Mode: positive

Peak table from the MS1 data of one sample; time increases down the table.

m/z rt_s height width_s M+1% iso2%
640.271 238 4.7e1 3 - -
727.193 238 4.3e1 5 - -
291.177 239 5.0e1 2 - -
186.959 239 3.7e1 10 - -
169.974 240 1.4e1 3 - -
111.983 240 2.0e1 5 - -
112.015 240 1.9e1 8 - -
409.180 240 1.7e1 3 - -
583.158 240 1.6e1 5 - -
141.958 241 4.5e1 14 - -
207.138 241 3.2e1 3 - -
111.019 242 3.8e1 17 - -
272.113 242 2.7e1 3 - -
660.806 242 2.1e1 4 - -
155.071 243 2.0e1 3 - -
159.964 243 1.2e1 6 - -
592.112 244 3.3e1 2 - -
548.160 244 2.6e1 4 - -
665.090 244 2.4e1 5 - -
330.554 244 2.7e1 3 - -
787.221 245 7.0e1 3 - -
341.077 245 3.1e1 4 - -
612.171 246 5.8e1 4 - -
115.967 247 1.9e1 4 - -
151.038 248 5.1e1 4 - -
171.996 248 1.2e1 6 - -
592.108 250 6.5e1 4 51 -
619.072 250 6.5e1 3 - -
1151.284 250 4.7e1 3 - -
1184.234 250 3.7e1 3 - -
564.805 250 2.5e1 4 - -
331.549 250 2.2e1 5 - -
900.131 250 2.1e1 3 - -
1186.200 250 1.6e1 4 - -
310.535 250 1.2e1 3 - -
664.068 250 5.6e1 4 - -
665.084 250 4.2e1 3 - -
667.092 250 2.5e1 4 - -
620.084 250 1.8e1 4 - -
110.019 250 1.4e1 15 - -
